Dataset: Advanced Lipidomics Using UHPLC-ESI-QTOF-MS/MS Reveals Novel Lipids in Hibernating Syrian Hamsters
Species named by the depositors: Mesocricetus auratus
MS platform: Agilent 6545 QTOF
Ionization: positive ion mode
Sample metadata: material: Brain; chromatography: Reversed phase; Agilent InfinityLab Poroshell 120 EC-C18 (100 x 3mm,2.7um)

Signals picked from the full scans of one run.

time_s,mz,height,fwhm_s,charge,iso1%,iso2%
349,744.554,5.9e2,8,-,-,-
349,165.055,4.5e2,3,-,-,-
349,443.305,4.2e2,14,-,-,-
350,101.107,6.6e2,21,-,-,-
351,140.126,4.5e2,18,-,-,-
351,798.561,4.0e2,10,-,-,-
351,234.185,3.7e2,2,-,-,-
351,830.625,7.2e2,13,-,-,-
352,657.234,6.8e2,7,-,-,-
352,1112.028,5.3e2,4,2,86,-
352,782.532,8.6e2,5,1,56,-
352,112.112,5.4e2,4,-,-,-
352,623.505,5.3e2,3,-,-,-
352,151.096,3.7e2,5,-,-,-
352,1101.041,5.0e2,6,2,143,-
352,1123.024,4.7e2,4,2,77,-
352,384.294,4.4e2,8,-,-,-
352,164.926,3.8e2,5,-,-,-
353,1079.558,6.3e2,5,2,75,-
353,1090.047,4.4e2,5,2,96,-
353,513.420,4.2e2,15,-,-,-
353,881.651,8.5e2,7,-,-,-
353,639.530,4.6e2,7,-,-,-
354,731.556,6.2e2,9,-,-,-
354,732.554,4.8e2,10,-,-,-
354,840.655,3.9e2,6,-,-,-
354,801.583,5.8e2,10,-,-,-
354,638.583,1.3e3,5,1,57,-
354,698.522,7.2e2,6,1,51,-
354,403.233,4.3e2,22,-,-,-
355,1079.057,6.0e2,6,-,-,-
355,429.289,4.3e2,4,-,-,-
355,188.968,5.4e2,26,-,-,-
355,419.315,4.5e2,10,-,-,-
355,287.208,3.9e2,5,-,-,-
355,880.648,1.3e3,8,-,-,-
355,800.579,1.0e3,10,-,-,-
355,157.170,6.7e2,35,-,-,-
355,497.426,4.0e2,18,-,-,-
356,435.265,4.2e2,14,-,-,-
